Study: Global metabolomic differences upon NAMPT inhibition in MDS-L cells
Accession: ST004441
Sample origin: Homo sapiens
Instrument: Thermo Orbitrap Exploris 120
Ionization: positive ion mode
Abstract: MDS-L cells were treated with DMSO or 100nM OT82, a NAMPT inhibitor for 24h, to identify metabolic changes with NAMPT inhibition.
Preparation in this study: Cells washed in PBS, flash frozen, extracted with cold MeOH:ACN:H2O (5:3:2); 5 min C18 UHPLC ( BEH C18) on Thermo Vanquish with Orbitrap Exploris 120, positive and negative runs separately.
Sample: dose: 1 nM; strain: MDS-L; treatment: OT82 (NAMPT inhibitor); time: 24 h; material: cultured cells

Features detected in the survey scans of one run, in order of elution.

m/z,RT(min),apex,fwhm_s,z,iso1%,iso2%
888.806,0.62,2.3e5,1,-,-,-
567.390,0.62,2.3e5,1,-,-,-
185.042,0.62,2.1e5,4,-,-,-
929.822,0.62,1.8e5,1,-,-,-
956.794,0.62,1.8e5,1,-,-,-
394.874,0.62,1.7e5,1,-,-,-
122.058,0.62,1.6e5,2,-,-,-
166.047,0.62,1.5e5,3,-,-,-
861.835,0.62,1.5e5,2,-,-,-
877.810,0.62,1.3e5,1,-,-,-
821.321,0.62,1.3e5,1,-,-,-
193.131,0.62,1.2e5,2,-,-,-
855.314,0.62,1.2e5,1,-,-,-
963.816,0.62,1.1e5,1,-,-,-
191.077,0.62,1.1e5,2,-,-,-
530.849,0.62,1.1e5,1,-,-,-
884.831,0.62,1.1e5,2,-,-,-
156.077,0.62,1.1e5,2,-,-,-
692.367,0.62,9.9e4,1,-,-,-
609.371,0.62,9.8e4,1,-,-,-
195.063,0.62,9.5e4,1,-,-,-
775.829,0.62,9.3e4,2,-,-,-
120.987,0.62,8.6e4,1,-,-,-
467.102,0.62,7.3e4,1,-,-,-
139.048,0.62,5.5e4,1,-,-,-
441.189,0.63,3.1e5,3,-,-,-
462.862,0.63,2.0e5,1,-,-,-
258.899,0.63,1.8e5,1,-,-,-
147.162,0.63,1.3e5,3,-,-,-
600.284,0.63,2.0e5,2,-,-,-
218.186,0.63,1.7e5,2,-,-,-
185.990,0.64,2.2e5,3,-,-,-
207.972,0.64,2.1e5,3,-,-,-
164.008,0.64,1.4e5,5,-,-,-
215.223,0.64,5.0e5,2,-,-,-
296.025,0.64,3.3e5,1,-,-,-
582.273,0.65,4.6e5,2,-,-,-
150.932,0.65,4.1e5,1,-,-,-
72.081,0.65,2.1e5,5,-,-,-
282.824,0.65,4.9e5,1,-,-,-
524.708,0.65,4.8e5,1,-,-,-
396.744,0.65,4.7e5,1,-,-,-
328.802,0.65,3.6e5,1,-,-,-
522.711,0.65,2.9e5,1,-,-,-
468.746,0.65,2.9e5,1,-,-,-
526.705,0.65,2.8e5,1,-,-,-
582.666,0.65,2.5e5,1,-,-,-
642.622,0.65,2.1e5,1,-,-,-
458.697,0.66,5.0e5,1,-,-,-
514.659,0.66,4.9e5,1,-,-,-
516.656,0.66,4.4e5,1,-,-,-
676.554,0.66,4.3e5,1,-,-,-
554.646,0.66,4.3e5,1,-,-,-
674.557,0.66,4.0e5,1,-,-,-
732.516,0.66,3.1e5,1,-,-,-
672.561,0.66,2.8e5,1,-,-,-
562.634,0.66,2.7e5,1,-,-,-
640.625,0.66,2.7e5,1,-,-,-
285.996,0.66,2.6e5,1,-,-,-
580.671,0.66,1.7e5,1,-,-,-
478.702,0.66,1.6e5,2,-,-,-
222.029,0.66,1.6e5,2,-,-,-
748.490,0.66,1.2e5,1,-,-,-
214.836,0.66,4.8e5,2,-,-,-
264.014,0.66,4.8e5,1,-,-,-
212.839,0.66,4.4e5,2,-,-,-
628.599,0.66,3.6e5,1,-,-,-
738.461,0.66,3.2e5,1,-,-,-
98.920,0.66,2.5e5,2,-,-,-
742.456,0.66,2.2e5,1,-,-,-
714.579,0.66,2.1e5,2,-,-,-
708.523,0.66,2.0e5,1,-,-,-
864.430,0.66,2.0e5,1,-,-,-
114.893,0.66,1.8e5,1,-,-,-
764.484,0.66,1.8e5,1,-,-,-
752.505,0.66,1.5e5,1,-,-,-
660.534,0.66,1.4e5,1,-,-,-
924.384,0.66,1.2e5,1,-,-,-
460.714,0.66,5.1e5,2,-,-,-
566.582,0.66,4.9e5,1,-,-,-
470.697,0.66,4.9e5,2,-,-,-
318.821,0.66,4.7e5,7,-,-,-
786.437,0.66,4.6e5,1,-,-,-
532.650,0.66,4.6e5,2,-,-,-
726.481,0.66,4.6e5,1,-,-,-
590.609,0.66,4.5e5,2,-,-,-
778.449,0.66,4.4e5,1,-,-,-
680.502,0.66,4.3e5,1,-,-,-
682.500,0.66,4.3e5,1,-,-,-
378.729,0.66,4.2e5,2,-,-,-
800.414,0.66,4.2e5,1,-,-,-
798.417,0.66,4.1e5,1,-,-,-
142.901,0.66,4.0e5,2,-,-,-
796.420,0.66,3.8e5,1,-,-,-
141.139,0.66,3.7e5,1,-,-,-
748.511,0.66,3.7e5,1,-,-,-
436.735,0.66,3.7e5,6,-,-,-
650.565,0.66,3.5e5,1,-,-,-
588.612,0.66,3.5e5,2,-,-,-
648.568,0.66,3.4e5,2,-,-,-
